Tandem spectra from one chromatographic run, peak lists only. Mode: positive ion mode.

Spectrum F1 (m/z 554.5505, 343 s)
x=62.0846 y=4
x=124.0861 y=10
x=158.1316 y=4
x=159.0726 y=4
x=270.2714 y=26
x=270.3273 y=8
x=283.2610 y=20
x=289.3448 y=4
x=298.3120 y=46
x=311.2908 y=41
x=311.3535 y=6
x=444.5124 y=4
x=468.4661 y=4
x=554.5560 y=100

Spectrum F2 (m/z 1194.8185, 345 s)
x=54.9268 y=51
x=236.1223 y=57
x=320.0150 y=52
x=492.8893 y=88
x=566.0892 y=79
x=629.7486 y=54
x=729.2581 y=69
x=787.4824 y=73
x=841.4092 y=64
x=844.5006 y=69
x=897.4817 y=59
x=1028.8495 y=62
x=1081.6279 y=100
x=1158.1815 y=54

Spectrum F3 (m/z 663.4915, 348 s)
x=95.0105 y=8
x=152.0566 y=7
x=152.0887 y=6
x=173.1671 y=11
x=249.1603 y=11
x=258.0450 y=7
x=388.8043 y=5
x=495.2618 y=38
x=504.7391 y=11
x=551.2838 y=12
x=607.3911 y=20
x=627.4988 y=7
x=660.3969 y=6
x=663.4949 y=100

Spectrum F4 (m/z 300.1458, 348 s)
x=45.0354 y=11
x=93.0563 y=17
x=106.0632 y=100
x=106.1109 y=10
x=117.0630 y=9
x=117.0919 y=5
x=134.1688 y=4
x=136.9997 y=9
x=168.0544 y=5
x=177.8071 y=12
x=270.0990 y=25
x=282.1304 y=33
x=282.2109 y=4
x=300.1461 y=22

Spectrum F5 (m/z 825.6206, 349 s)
x=60.0812 y=3
x=184.0722 y=100
x=185.0759 y=6
x=825.6123 y=14

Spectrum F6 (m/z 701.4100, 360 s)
x=42.0034 y=6
x=196.7955 y=7
x=263.1748 y=6
x=338.6822 y=5
x=356.6743 y=6
x=377.9518 y=6
x=483.3654 y=8
x=501.1636 y=5
x=546.4421 y=9
x=599.1666 y=6
x=648.2348 y=5
x=661.6519 y=7
x=693.9656 y=8
x=701.4097 y=100

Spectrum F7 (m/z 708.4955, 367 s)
x=45.0466 y=100
x=46.0424 y=27
x=46.0580 y=13
x=76.9028 y=15
x=104.0293 y=10
x=129.1733 y=11
x=319.0906 y=12
x=600.0534 y=12
x=607.4132 y=23
x=608.3982 y=13
x=639.3458 y=14
x=663.4417 y=12
x=664.4777 y=11
x=681.9261 y=12

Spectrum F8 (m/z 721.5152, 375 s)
x=57.0877 y=7
x=59.0599 y=100
x=59.0838 y=9
x=85.0982 y=10
x=271.9124 y=20
x=400.2941 y=6
x=457.4357 y=7
x=472.2271 y=8
x=548.9605 y=6
x=579.5301 y=12
x=580.5293 y=52
x=583.5916 y=6
x=607.4005 y=10
x=664.5961 y=6

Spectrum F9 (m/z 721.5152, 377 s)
x=42.0366 y=10
x=57.0673 y=15
x=59.0593 y=86
x=59.0828 y=15
x=88.0758 y=14
x=95.0814 y=11
x=123.1190 y=16
x=235.2399 y=11
x=253.2530 y=8
x=297.3035 y=19
x=383.1294 y=7
x=578.2927 y=7
x=579.5351 y=87
x=580.5344 y=100

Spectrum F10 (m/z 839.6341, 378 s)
x=184.0720 y=100
x=184.1482 y=5
x=185.0713 y=12
x=204.1545 y=7
x=212.8893 y=4
x=231.9190 y=4
x=257.7776 y=4
x=266.7821 y=4
x=331.1359 y=10
x=545.9761 y=4
x=585.3417 y=4
x=622.5898 y=4
x=804.4641 y=5
x=839.6369 y=12

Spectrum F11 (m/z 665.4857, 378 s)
x=57.0717 y=31
x=193.1541 y=12
x=246.8212 y=13
x=327.0768 y=17
x=380.8047 y=12
x=405.4251 y=19
x=440.2251 y=48
x=496.2679 y=51
x=497.2787 y=53
x=553.3281 y=100
x=553.3963 y=21
x=553.4557 y=12
x=608.4390 y=28
x=609.3990 y=38

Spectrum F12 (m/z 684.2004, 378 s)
x=73.0436 y=15
x=207.0323 y=40
x=207.0735 y=20
x=221.0911 y=58
x=256.1196 y=26
x=267.0020 y=37
x=281.0592 y=28
x=316.1442 y=15
x=341.0226 y=24
x=355.0672 y=41
x=376.1115 y=18
x=387.7218 y=14
x=429.0896 y=100
x=580.6971 y=21

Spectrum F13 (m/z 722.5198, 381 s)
x=57.0676 y=26
x=59.0595 y=100
x=60.0521 y=21
x=60.0786 y=14
x=71.0792 y=18
x=254.2576 y=26
x=327.2977 y=22
x=451.2899 y=14
x=552.3396 y=10
x=579.5279 y=23
x=580.5477 y=70
x=581.5319 y=57
x=607.3917 y=23
x=663.4583 y=28

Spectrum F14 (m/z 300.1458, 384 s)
x=45.0323 y=17
x=45.0513 y=8
x=59.0368 y=7
x=93.0579 y=40
x=106.0646 y=100
x=108.9712 y=7
x=134.0414 y=8
x=147.0282 y=12
x=147.0564 y=7
x=163.0306 y=6
x=169.0979 y=8
x=173.9253 y=6
x=194.0405 y=8
x=274.7946 y=8

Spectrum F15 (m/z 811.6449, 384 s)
x=104.1061 y=13
x=184.0733 y=100
x=184.1178 y=15
x=184.1537 y=9
x=185.0745 y=20
x=186.0913 y=6
x=218.2102 y=4
x=334.7718 y=4
x=418.0351 y=5
x=431.8514 y=6
x=518.3080 y=10
x=561.9100 y=7
x=745.4405 y=5
x=794.4766 y=4

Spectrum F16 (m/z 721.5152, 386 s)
x=59.0621 y=100
x=181.8174 y=7
x=303.9252 y=6
x=311.3400 y=9
x=320.0462 y=9
x=407.8913 y=7
x=413.0548 y=12
x=431.1396 y=5
x=523.1221 y=6
x=569.3282 y=7
x=579.5319 y=23
x=580.5401 y=27
x=647.4679 y=6
x=663.4554 y=8

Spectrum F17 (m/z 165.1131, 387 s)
x=42.0345 y=100
x=91.9121 y=17
x=95.1003 y=31
x=109.8482 y=19
x=162.1237 y=36

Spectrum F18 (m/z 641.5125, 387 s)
x=59.0578 y=21
x=100.0589 y=5
x=197.9980 y=6
x=280.1174 y=5
x=325.3180 y=5
x=326.2092 y=5
x=446.2228 y=6
x=523.6749 y=5
x=526.4257 y=5
x=581.9429 y=6
x=609.6542 y=8
x=625.4130 y=16
x=633.6171 y=6
x=641.5205 y=100

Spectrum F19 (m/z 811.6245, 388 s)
x=60.0527 y=7
x=86.0919 y=10
x=87.9416 y=5
x=167.1361 y=6
x=171.0182 y=4
x=184.0718 y=100
x=184.1510 y=9
x=184.1928 y=5
x=526.3134 y=13
x=530.1388 y=4
x=532.4261 y=5
x=533.4299 y=4
x=603.0684 y=4
x=651.1897 y=6

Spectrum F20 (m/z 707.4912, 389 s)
x=45.0457 y=100
x=186.0363 y=6
x=238.1198 y=7
x=369.3582 y=5
x=412.2183 y=6
x=520.2086 y=5
x=549.2562 y=5
x=608.8589 y=10
x=621.5731 y=8
x=655.1360 y=5
x=663.4570 y=10
x=668.2803 y=5
x=668.3487 y=5
x=687.8865 y=6

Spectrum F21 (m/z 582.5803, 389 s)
x=71.0914 y=8
x=136.8504 y=6
x=270.2687 y=15
x=270.3027 y=7
x=298.3090 y=38
x=298.3474 y=8
x=299.3070 y=7
x=300.0225 y=8
x=311.2971 y=31
x=311.3807 y=6
x=320.1701 y=6
x=331.7830 y=8
x=399.2958 y=10
x=582.5775 y=100

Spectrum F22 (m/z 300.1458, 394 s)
x=45.0391 y=7
x=66.0452 y=11
x=93.0685 y=14
x=93.9054 y=4
x=106.0643 y=100
x=118.9952 y=12
x=170.0448 y=8
x=183.1360 y=3
x=224.0525 y=4
x=236.9057 y=3
x=249.8621 y=5
x=300.1436 y=27

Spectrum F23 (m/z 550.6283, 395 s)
x=53.9243 y=30
x=60.0590 y=67
x=104.0668 y=100
x=104.0900 y=64
x=133.0934 y=29
x=143.0881 y=31
x=221.9087 y=30
x=227.0633 y=31
x=234.8885 y=88
x=280.1938 y=29
x=298.3580 y=36
x=376.8915 y=29
x=404.7737 y=30
x=491.2791 y=97

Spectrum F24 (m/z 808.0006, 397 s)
x=100.9400 y=9
x=183.9823 y=9
x=184.0708 y=72
x=184.1207 y=8
x=315.2058 y=13
x=396.8617 y=16
x=410.8318 y=17
x=436.1259 y=15
x=453.8135 y=10
x=479.2029 y=12
x=556.8643 y=9
x=673.7285 y=9
x=770.6084 y=24
x=807.9951 y=100

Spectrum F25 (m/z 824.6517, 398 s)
x=110.0950 y=6
x=125.0051 y=8
x=184.0759 y=91
x=184.9466 y=7
x=185.0750 y=38
x=217.9433 y=25
x=331.8463 y=6
x=497.3076 y=11
x=506.7382 y=27
x=539.6856 y=6
x=550.0840 y=8
x=597.7062 y=7
x=760.5880 y=13
x=824.6440 y=100

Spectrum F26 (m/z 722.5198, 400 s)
x=59.0606 y=100
x=101.1279 y=16
x=288.3119 y=7
x=321.1024 y=7
x=404.0733 y=8
x=495.2708 y=11
x=505.1639 y=9
x=574.3745 y=10
x=607.4067 y=24
x=608.3755 y=9
x=608.4265 y=8
x=641.4420 y=31
x=663.4608 y=20
x=722.5256 y=12

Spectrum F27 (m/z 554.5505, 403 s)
x=70.0690 y=10
x=89.0573 y=11
x=175.0422 y=8
x=244.2640 y=27
x=270.2750 y=45
x=272.2869 y=14
x=282.7576 y=8
x=291.1841 y=19
x=298.3052 y=14
x=311.2919 y=54
x=326.8741 y=12
x=380.4465 y=8
x=494.3885 y=11
x=554.5561 y=100

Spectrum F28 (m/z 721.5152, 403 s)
x=59.0638 y=100
x=137.0920 y=17
x=219.0429 y=12
x=223.0482 y=9
x=263.7879 y=18
x=270.1987 y=10
x=321.8220 y=11
x=350.0891 y=9
x=433.2391 y=9
x=579.5043 y=11
x=579.5592 y=9
x=580.5355 y=14
x=594.2845 y=10
x=704.5687 y=9

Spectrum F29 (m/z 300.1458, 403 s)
x=45.0319 y=34
x=45.0536 y=11
x=79.9343 y=9
x=93.0589 y=96
x=93.0947 y=19
x=103.1390 y=9
x=106.0657 y=100
x=106.0960 y=22
x=118.9944 y=28
x=129.0556 y=9
x=156.8293 y=10
x=208.0613 y=19
x=282.2722 y=27
x=300.1422 y=49

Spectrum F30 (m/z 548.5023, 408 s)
x=51.0798 y=17
x=57.0671 y=10
x=107.0485 y=94
x=107.0734 y=30
x=149.0570 y=100
x=163.1051 y=21
x=163.1316 y=15
x=167.0247 y=9
x=167.0735 y=31
x=167.8276 y=17
x=181.1331 y=14
x=219.1687 y=33
x=254.1328 y=10
x=419.3596 y=33

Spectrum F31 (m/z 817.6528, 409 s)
x=133.1007 y=14
x=175.9751 y=6
x=184.0718 y=100
x=184.1362 y=11
x=185.0766 y=9
x=351.9277 y=6
x=382.9052 y=5
x=403.1565 y=6
x=421.0297 y=7
x=443.5101 y=5
x=505.4204 y=9
x=526.1060 y=16
x=580.7634 y=6
x=678.5888 y=8

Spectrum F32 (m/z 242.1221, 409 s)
x=106.0604 y=100
x=107.0679 y=10
x=121.0965 y=7
x=140.0379 y=11
x=143.0610 y=15
x=162.1754 y=9
x=171.1624 y=6
x=183.0769 y=22
x=186.7755 y=10
x=196.0817 y=9

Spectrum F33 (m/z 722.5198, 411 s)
x=59.0613 y=100
x=60.0556 y=8
x=60.0789 y=40
x=78.8999 y=5
x=154.9150 y=4
x=276.7820 y=11
x=353.0490 y=4
x=374.2763 y=4
x=388.0279 y=7
x=388.1122 y=4
x=497.3695 y=4
x=602.2789 y=6
x=663.4481 y=12
x=709.1766 y=4

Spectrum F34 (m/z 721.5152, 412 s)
x=59.0629 y=100
x=184.0744 y=22
x=249.1069 y=11
x=301.2777 y=15
x=356.8305 y=20
x=373.0029 y=15
x=384.3699 y=22
x=507.6750 y=22
x=511.0550 y=12
x=551.3325 y=27
x=560.4466 y=23
x=598.9158 y=15
x=693.3162 y=11
x=697.7678 y=13

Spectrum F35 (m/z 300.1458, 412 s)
x=57.0325 y=10
x=106.0637 y=100
x=107.0653 y=9
x=108.0737 y=10
x=118.9976 y=7
x=126.0926 y=9
x=162.0435 y=7
x=163.0679 y=11
x=180.0267 y=18
x=208.0552 y=23
x=258.8483 y=15
x=282.1312 y=42
x=282.1736 y=7
x=300.1457 y=40

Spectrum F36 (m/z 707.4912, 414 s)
x=45.0453 y=100
x=89.0761 y=11
x=180.7853 y=15
x=227.9646 y=9
x=256.9737 y=8
x=320.3317 y=26
x=368.3102 y=8
x=408.8991 y=9
x=501.8242 y=9
x=506.3900 y=8
x=545.0242 y=7
x=599.5333 y=7
x=607.3755 y=14
x=663.4935 y=7

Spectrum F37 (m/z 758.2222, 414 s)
x=73.0442 y=37
x=73.0721 y=11
x=147.0650 y=37
x=281.0459 y=100
x=295.1068 y=37
x=341.0151 y=39
x=392.4832 y=10
x=429.0799 y=78
x=429.1577 y=15
x=503.1117 y=56
x=617.5777 y=10
x=628.6204 y=15
x=673.9434 y=10
x=758.2119 y=20

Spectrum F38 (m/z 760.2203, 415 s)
x=147.0639 y=48
x=184.0772 y=39
x=222.0823 y=49
x=281.0453 y=100
x=282.0532 y=23
x=283.0509 y=33
x=295.0895 y=22
x=355.0689 y=51
x=416.0439 y=37
x=417.0252 y=23
x=430.0981 y=35
x=431.1049 y=65
x=505.1113 y=64
x=562.3812 y=24

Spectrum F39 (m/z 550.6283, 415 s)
x=42.9571 y=7
x=58.0435 y=37
x=58.0643 y=11
x=87.0505 y=7
x=134.8753 y=7
x=162.0597 y=14
x=191.2014 y=10
x=266.9707 y=10
x=334.7470 y=7
x=351.9981 y=8
x=353.0931 y=8
x=458.0089 y=6
x=469.3126 y=6
x=550.6269 y=100

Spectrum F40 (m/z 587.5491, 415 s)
x=103.0168 y=9
x=136.8303 y=8
x=172.0883 y=8
x=228.0420 y=10
x=267.2328 y=9
x=275.2039 y=10
x=289.3148 y=9
x=325.0591 y=10
x=352.7368 y=11
x=422.3914 y=10
x=475.8682 y=8
x=547.2550 y=20
x=547.3777 y=9
x=587.5555 y=100

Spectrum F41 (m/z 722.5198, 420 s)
x=59.0615 y=100
x=60.0541 y=40
x=60.0722 y=19
x=120.0549 y=7
x=272.8294 y=5
x=297.9351 y=6
x=391.2091 y=11
x=391.2365 y=9
x=393.9515 y=5
x=522.9898 y=6
x=626.4081 y=6
x=663.4350 y=21
x=663.6262 y=19
x=682.8121 y=5

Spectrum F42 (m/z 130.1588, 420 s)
x=41.0432 y=18
x=43.0192 y=68
x=43.0357 y=15
x=70.0617 y=100
x=86.9263 y=11

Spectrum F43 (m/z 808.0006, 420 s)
x=107.8768 y=13
x=124.9129 y=13
x=206.1962 y=10
x=244.7579 y=14
x=293.7175 y=10
x=356.7713 y=11
x=420.3271 y=10
x=479.0163 y=10
x=488.4545 y=17
x=539.7434 y=20
x=619.2435 y=11
x=706.1882 y=16
x=723.3796 y=11
x=808.0107 y=100

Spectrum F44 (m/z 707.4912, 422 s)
x=45.0457 y=100
x=78.0658 y=5
x=89.8921 y=5
x=160.8836 y=6
x=200.1797 y=16
x=259.0891 y=5
x=273.9029 y=6
x=294.1935 y=6
x=386.3850 y=6
x=504.0919 y=5
x=607.3787 y=5
x=650.2514 y=6
x=665.0955 y=6
x=682.6095 y=5

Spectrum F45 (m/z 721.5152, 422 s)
x=59.0618 y=100
x=60.0803 y=14
x=148.0557 y=5
x=215.0319 y=10
x=222.0885 y=5
x=339.9948 y=7
x=437.6599 y=5
x=516.0917 y=15
x=560.7130 y=5
x=586.2888 y=13
x=622.3900 y=5
x=636.7154 y=6
x=673.5513 y=5
x=683.5950 y=5

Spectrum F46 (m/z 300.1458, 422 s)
x=79.0533 y=10
x=89.0561 y=31
x=91.0523 y=47
x=93.0547 y=48
x=93.0824 y=10
x=106.0637 y=100
x=106.1120 y=9
x=107.0622 y=10
x=119.0750 y=13
x=147.0249 y=11
x=212.1168 y=24
x=266.0953 y=13
x=282.1293 y=21
x=300.1413 y=41

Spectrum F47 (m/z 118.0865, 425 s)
x=43.3985 y=12
x=54.5400 y=13
x=58.0670 y=100
x=58.0921 y=17
x=67.1726 y=11
x=73.4714 y=12
x=75.4138 y=11
x=94.4071 y=18
x=95.7509 y=11
x=96.6752 y=10
x=97.4051 y=12
x=97.5932 y=11

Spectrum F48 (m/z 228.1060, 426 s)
x=78.0305 y=12
x=93.0539 y=100
x=106.0566 y=56
x=150.0410 y=12
x=152.8339 y=11
x=157.0092 y=12
x=157.0659 y=13
x=159.1469 y=14
x=168.0441 y=25
x=174.1438 y=11
x=202.8608 y=12
x=224.9566 y=12
x=225.9380 y=14
x=226.0520 y=11

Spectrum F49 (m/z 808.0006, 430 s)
x=127.0981 y=10
x=127.1307 y=9
x=267.0332 y=8
x=319.6958 y=5
x=423.0166 y=5
x=503.5497 y=4
x=546.2444 y=5
x=613.6604 y=5
x=622.2593 y=6
x=623.5646 y=7
x=726.2289 y=4
x=744.5775 y=4
x=775.4066 y=4
x=808.0056 y=100

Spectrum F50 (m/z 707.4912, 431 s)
x=45.0463 y=100
x=119.0891 y=4
x=163.9111 y=4
x=317.8291 y=3
x=326.2196 y=4
x=335.7446 y=4
x=436.4959 y=5
x=495.2756 y=5
x=580.2803 y=6
x=617.9835 y=5
x=647.6168 y=4
x=663.4413 y=7
x=667.2462 y=12
x=689.5788 y=3

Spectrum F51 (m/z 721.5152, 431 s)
x=59.0605 y=100
x=66.0520 y=4
x=119.8928 y=4
x=123.8879 y=4
x=160.9127 y=4
x=213.1239 y=5
x=284.0917 y=4
x=306.7956 y=4
x=349.3141 y=5
x=365.2737 y=14
x=393.8951 y=4
x=484.4138 y=4
x=558.5427 y=4
x=607.3656 y=5

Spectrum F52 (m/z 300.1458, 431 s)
x=43.0546 y=4
x=45.0328 y=17
x=77.0396 y=13
x=79.0394 y=5
x=79.0737 y=5
x=90.9677 y=4
x=93.0553 y=40
x=106.0662 y=100
x=135.0685 y=13
x=219.8595 y=3
x=252.0809 y=12
x=282.1433 y=5
x=283.0602 y=4
x=300.1452 y=4

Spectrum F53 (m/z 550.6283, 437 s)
x=50.9035 y=10
x=73.0628 y=13
x=74.9557 y=8
x=145.0678 y=8
x=176.9698 y=14
x=179.2290 y=10
x=228.1034 y=7
x=275.9641 y=11
x=279.0318 y=9
x=317.3380 y=10
x=332.0969 y=14
x=394.2292 y=28
x=447.3820 y=7
x=550.6210 y=100

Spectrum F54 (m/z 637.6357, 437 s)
x=40.9665 y=14
x=45.0413 y=100
x=45.0640 y=23
x=223.1500 y=17
x=223.1759 y=21
x=308.1456 y=14
x=309.3353 y=49
x=309.3870 y=23
x=310.3044 y=14
x=310.3460 y=17
x=319.2958 y=15
x=388.0291 y=47
x=593.5919 y=33
x=621.3328 y=18

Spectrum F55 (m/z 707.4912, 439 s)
x=45.0457 y=100
x=45.0695 y=13
x=67.9376 y=5
x=133.0863 y=5
x=236.2255 y=4
x=283.2509 y=6
x=313.3911 y=4
x=368.0130 y=4
x=423.2304 y=4
x=504.4281 y=4
x=523.2394 y=4
x=554.7830 y=9
x=607.4150 y=6
x=663.4426 y=5

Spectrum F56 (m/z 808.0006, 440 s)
x=45.0320 y=16
x=94.0471 y=6
x=135.1019 y=6
x=168.7959 y=7
x=233.2249 y=7
x=254.2209 y=6
x=450.6871 y=7
x=471.3182 y=5
x=485.2770 y=6
x=530.2771 y=9
x=584.8694 y=5
x=648.4655 y=12
x=717.9012 y=8
x=807.9955 y=100

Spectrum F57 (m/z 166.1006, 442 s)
x=42.0340 y=100
x=88.9190 y=12
x=95.0542 y=18
x=103.0689 y=11
x=124.1054 y=26
x=137.9071 y=12

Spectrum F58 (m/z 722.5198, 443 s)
x=59.0595 y=100
x=60.0808 y=9
x=61.0229 y=5
x=81.0710 y=14
x=120.9981 y=18
x=184.9485 y=5
x=211.7599 y=4
x=275.9135 y=5
x=445.0420 y=9
x=551.3278 y=14
x=607.3776 y=9
x=663.4268 y=4
x=664.3967 y=7
x=708.0327 y=5

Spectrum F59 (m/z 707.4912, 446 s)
x=45.0459 y=100
x=75.1040 y=4
x=148.9324 y=4
x=158.8572 y=19
x=158.9227 y=6
x=159.0023 y=4
x=210.0743 y=8
x=262.1026 y=4
x=332.7469 y=4
x=405.1695 y=7
x=458.7098 y=4
x=576.8268 y=4
x=607.9158 y=4
x=628.9045 y=7

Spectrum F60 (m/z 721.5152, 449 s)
x=59.0613 y=100
x=89.0550 y=12
x=180.1007 y=5
x=271.9390 y=5
x=280.1593 y=10
x=299.6856 y=14
x=434.9508 y=5
x=448.8228 y=13
x=508.7563 y=7
x=529.8949 y=6
x=545.3613 y=5
x=607.4028 y=10
x=663.4670 y=11
x=721.5057 y=9

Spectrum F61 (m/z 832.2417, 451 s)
x=221.0683 y=8
x=281.0417 y=31
x=281.0782 y=11
x=281.1223 y=6
x=282.0536 y=25
x=341.0063 y=21
x=342.0154 y=9
x=355.0709 y=100
x=415.0303 y=41
x=415.0937 y=14
x=504.1315 y=6
x=617.3711 y=6
x=685.2954 y=6
x=832.2361 y=10

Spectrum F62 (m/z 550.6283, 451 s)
x=71.0882 y=31
x=71.9869 y=100
x=90.9729 y=38
x=113.8635 y=36
x=118.8760 y=29
x=121.0992 y=32
x=245.2350 y=40
x=250.0347 y=27
x=371.1599 y=27
x=372.2452 y=31
x=406.5016 y=25
x=419.1632 y=24
x=480.5790 y=25
x=517.8941 y=27

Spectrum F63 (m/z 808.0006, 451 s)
x=43.9852 y=6
x=152.0888 y=6
x=184.0707 y=21
x=184.1216 y=5
x=270.2026 y=8
x=313.6756 y=5
x=332.8293 y=6
x=361.2751 y=7
x=479.4464 y=9
x=528.3120 y=6
x=573.2048 y=8
x=666.0862 y=13
x=675.9879 y=12
x=807.9942 y=100

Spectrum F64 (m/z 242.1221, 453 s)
x=62.9249 y=11
x=77.0546 y=19
x=93.0536 y=30
x=106.0701 y=100
x=109.0010 y=12
x=116.1055 y=11
x=119.0578 y=13
x=130.8691 y=12
x=143.0677 y=11
x=155.9310 y=11
x=211.0798 y=14

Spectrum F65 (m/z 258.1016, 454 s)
x=45.0334 y=35
x=66.0457 y=31
x=71.0593 y=13
x=79.9755 y=15
x=91.0031 y=11
x=105.0733 y=21
x=106.0658 y=100
x=120.0314 y=19
x=150.0630 y=42
x=150.0876 y=14
x=159.8233 y=12
x=183.8256 y=11
x=207.9069 y=11
x=253.2681 y=13

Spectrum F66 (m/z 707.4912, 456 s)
x=45.0440 y=100
x=72.0309 y=10
x=86.1036 y=20
x=185.8951 y=9
x=268.1982 y=13
x=332.6915 y=11
x=366.7865 y=9
x=431.1599 y=16
x=495.2601 y=11
x=520.7208 y=9
x=553.3426 y=11
x=626.1495 y=11
x=635.2961 y=9
x=707.5007 y=22

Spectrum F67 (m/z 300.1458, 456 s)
x=43.0202 y=46
x=45.0310 y=54
x=66.0471 y=27
x=67.0454 y=12
x=90.9690 y=43
x=93.0551 y=99
x=94.0651 y=13
x=106.0636 y=100
x=137.0061 y=15
x=150.0436 y=31
x=177.7897 y=12
x=213.1052 y=19
x=282.1387 y=21
x=283.0472 y=11

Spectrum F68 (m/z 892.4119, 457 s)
x=47.9281 y=18
x=68.9103 y=18
x=204.9440 y=17
x=217.8965 y=17
x=259.8105 y=19
x=266.9697 y=16
x=434.3747 y=20
x=442.4910 y=23
x=530.1489 y=18
x=540.3381 y=31
x=542.5929 y=16
x=549.6737 y=20
x=790.1929 y=23
x=892.4033 y=100

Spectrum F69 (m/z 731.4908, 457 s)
x=69.0465 y=100
x=174.0452 y=7
x=184.0759 y=23
x=376.4433 y=8
x=394.6723 y=6
x=429.4565 y=9
x=473.4905 y=6
x=503.9382 y=6
x=564.3823 y=6
x=574.1399 y=6
x=578.6355 y=8
x=601.3341 y=7
x=658.3468 y=6
x=663.4453 y=15

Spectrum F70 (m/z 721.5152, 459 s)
x=59.0599 y=100
x=119.8866 y=6
x=206.8869 y=16
x=264.9750 y=7
x=269.1421 y=6
x=279.0603 y=6
x=355.9995 y=7
x=375.6769 y=8
x=420.9402 y=6
x=432.4610 y=6
x=472.9277 y=6
x=515.1780 y=6
x=624.9997 y=6
x=715.4066 y=6

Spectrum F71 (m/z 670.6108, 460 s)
x=59.9366 y=6
x=118.0891 y=10
x=139.0157 y=7
x=368.1733 y=12
x=405.2976 y=6
x=421.2122 y=10
x=457.0754 y=5
x=466.9175 y=8
x=490.9221 y=8
x=599.2261 y=7
x=641.2301 y=6
x=663.3832 y=5
x=664.3473 y=8
x=670.6068 y=100

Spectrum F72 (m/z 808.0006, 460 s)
x=59.0631 y=23
x=69.0477 y=14
x=184.0786 y=52
x=212.9063 y=11
x=303.7453 y=16
x=309.6823 y=13
x=315.1097 y=14
x=453.4228 y=11
x=460.0396 y=13
x=535.4657 y=27
x=659.3385 y=27
x=675.9730 y=18
x=699.8345 y=20
x=807.9946 y=100

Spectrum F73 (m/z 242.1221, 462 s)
x=43.0531 y=31
x=44.0475 y=10
x=67.0518 y=21
x=67.0785 y=12
x=68.0087 y=17
x=80.0480 y=53
x=106.0659 y=100
x=107.0611 y=55
x=142.1308 y=12
x=158.1921 y=11
x=174.1431 y=11
x=184.0737 y=20
x=184.1140 y=9
x=219.8770 y=9

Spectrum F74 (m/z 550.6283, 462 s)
x=87.8975 y=12
x=168.9979 y=12
x=195.9225 y=13
x=202.9274 y=13
x=259.2002 y=20
x=260.2647 y=21
x=270.0202 y=15
x=298.3733 y=16
x=302.2165 y=13
x=348.4081 y=17
x=366.8730 y=37
x=467.8583 y=15
x=537.8070 y=12
x=550.6252 y=100

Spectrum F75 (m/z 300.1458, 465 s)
x=80.0462 y=28
x=93.0579 y=28
x=95.1249 y=6
x=98.8561 y=5
x=106.0638 y=100
x=106.1142 y=11
x=135.8300 y=7
x=147.0257 y=10
x=149.0431 y=8
x=168.0618 y=5
x=180.0208 y=19
x=276.3190 y=8
x=282.1414 y=11
x=282.2844 y=5

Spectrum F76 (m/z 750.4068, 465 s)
x=122.9286 y=16
x=192.8265 y=30
x=256.3043 y=11
x=287.1206 y=7
x=292.3058 y=6
x=296.8961 y=6
x=463.1176 y=7
x=534.6161 y=10
x=616.6567 y=6
x=642.8502 y=7
x=709.3848 y=100
x=709.5308 y=9
x=709.7779 y=6
x=710.7427 y=6

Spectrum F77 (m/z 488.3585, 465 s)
x=45.0326 y=100
x=45.0537 y=23
x=57.0705 y=29
x=77.0366 y=44
x=90.9702 y=52
x=130.0284 y=19
x=147.0850 y=53
x=147.1432 y=15
x=177.1081 y=41
x=277.2232 y=42
x=353.8206 y=16
x=354.1284 y=19
x=441.9375 y=17
x=449.2823 y=14

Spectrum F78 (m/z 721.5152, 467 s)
x=59.0605 y=100
x=166.0089 y=4
x=242.9181 y=10
x=338.7349 y=4
x=376.7932 y=6
x=413.9923 y=13
x=429.4434 y=7
x=449.0901 y=3
x=604.8627 y=7
x=622.3316 y=4
x=663.4324 y=19
x=669.4457 y=6
x=697.9958 y=4
x=706.9200 y=4

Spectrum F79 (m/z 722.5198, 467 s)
x=59.0610 y=95
x=59.0839 y=27
x=60.0781 y=100
x=92.0001 y=6
x=118.1069 y=7
x=163.1490 y=13
x=290.7817 y=6
x=351.2095 y=7
x=380.2338 y=7
x=443.1210 y=8
x=481.4221 y=7
x=663.4500 y=22
x=677.2410 y=6
x=696.5861 y=6

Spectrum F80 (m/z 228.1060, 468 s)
x=80.0423 y=26
x=80.1123 y=10
x=92.0490 y=22
x=93.0523 y=100
x=106.0607 y=94
x=121.8505 y=11
x=144.9010 y=13
x=168.1956 y=10
x=170.0462 y=13
x=171.0797 y=16
x=172.0520 y=13
x=183.1563 y=10
x=185.0400 y=17
x=212.8010 y=13

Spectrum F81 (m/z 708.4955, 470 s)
x=45.0463 y=100
x=57.0323 y=8
x=129.9248 y=14
x=133.0938 y=19
x=223.8981 y=11
x=235.2075 y=8
x=329.1947 y=10
x=349.4023 y=10
x=353.2059 y=12
x=376.8692 y=23
x=403.2065 y=12
x=551.3143 y=11
x=552.3154 y=21
x=568.4655 y=10

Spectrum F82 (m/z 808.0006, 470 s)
x=109.9324 y=12
x=184.0792 y=19
x=247.7689 y=10
x=314.1942 y=9
x=524.3455 y=12
x=538.8206 y=11
x=552.3066 y=23
x=590.2856 y=10
x=619.5991 y=19
x=633.1254 y=11
x=661.2677 y=12
x=694.0866 y=12
x=719.5421 y=11
x=808.0079 y=100

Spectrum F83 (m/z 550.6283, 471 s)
x=89.0624 y=6
x=178.1110 y=25
x=178.1438 y=7
x=187.0986 y=11
x=201.0485 y=5
x=269.3117 y=5
x=289.8341 y=11
x=396.7387 y=6
x=435.4644 y=6
x=439.1876 y=9
x=495.2689 y=13
x=509.3406 y=7
x=541.2723 y=8
x=550.6329 y=100

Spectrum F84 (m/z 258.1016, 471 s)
x=66.0715 y=5
x=78.9275 y=5
x=87.0121 y=22
x=93.0518 y=31
x=93.0761 y=14
x=95.9198 y=6
x=106.0657 y=100
x=136.1321 y=5
x=138.0152 y=6
x=182.9465 y=7
x=207.7743 y=8
x=209.2631 y=6
x=258.1004 y=7

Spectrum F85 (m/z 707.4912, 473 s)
x=45.0462 y=100
x=71.9480 y=5
x=199.2284 y=4
x=443.3030 y=6
x=495.1915 y=16
x=505.9732 y=9
x=550.3739 y=7
x=551.3535 y=4
x=593.8786 y=10
x=607.4857 y=6
x=643.9100 y=7
x=660.3224 y=4
x=678.6066 y=5
x=700.4273 y=5

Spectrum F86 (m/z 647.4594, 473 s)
x=77.1047 y=6
x=118.9973 y=6
x=385.2340 y=10
x=404.2791 y=6
x=409.8585 y=6
x=441.2905 y=23
x=442.2970 y=19
x=469.2939 y=15
x=503.5631 y=6
x=504.5705 y=7
x=517.4886 y=8
x=579.6026 y=10
x=618.2411 y=6
x=647.4640 y=100

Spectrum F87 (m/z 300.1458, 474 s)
x=45.0319 y=27
x=59.0321 y=10
x=69.0694 y=11
x=86.8837 y=8
x=89.0613 y=7
x=93.0653 y=11
x=106.0655 y=100
x=106.1122 y=10
x=107.0671 y=12
x=112.8546 y=6
x=147.0330 y=20
x=149.1261 y=15
x=167.9909 y=17
x=250.7908 y=6

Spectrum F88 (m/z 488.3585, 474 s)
x=45.0350 y=100
x=87.0437 y=46
x=89.0574 y=86
x=89.9742 y=24
x=91.0513 y=63
x=91.0827 y=28
x=91.1191 y=24
x=165.0927 y=62
x=188.1561 y=26
x=277.2411 y=25
x=361.7885 y=24
x=390.0224 y=44
x=452.3599 y=29
x=461.8527 y=27

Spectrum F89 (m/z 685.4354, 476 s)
x=84.9084 y=4
x=136.0650 y=4
x=152.8468 y=14
x=187.8266 y=4
x=202.0414 y=5
x=226.9595 y=4
x=233.9079 y=4
x=309.3229 y=6
x=435.3206 y=11
x=447.0363 y=5
x=456.9012 y=5
x=490.8065 y=7
x=558.7778 y=7
x=685.4393 y=100

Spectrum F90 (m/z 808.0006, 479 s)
x=127.1006 y=19
x=200.7721 y=21
x=317.6559 y=18
x=449.9488 y=34
x=466.0584 y=17
x=508.4051 y=22
x=568.6017 y=17
x=624.7927 y=15
x=635.7314 y=18
x=646.3030 y=20
x=676.0266 y=15
x=676.4203 y=14
x=790.7242 y=17
x=808.0011 y=100

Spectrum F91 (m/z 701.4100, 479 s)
x=127.1697 y=13
x=274.1108 y=17
x=293.0356 y=17
x=346.2930 y=11
x=431.9926 y=25
x=448.8474 y=13
x=483.1070 y=14
x=496.7616 y=24
x=496.8274 y=12
x=563.8096 y=24
x=584.9396 y=11
x=650.8521 y=11
x=657.3158 y=12
x=701.4094 y=100

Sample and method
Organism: Rattus norvegicus
Material: plasma
Group: pooled sample per diet group
Treatment: whole grain + resistant starch
Method: lipidomics CSH MS/MS positive
Study: Metabolomics Workbench ST000343 - GNPS - Modification of metabolites by gut microbiota in response to diet
MassIVE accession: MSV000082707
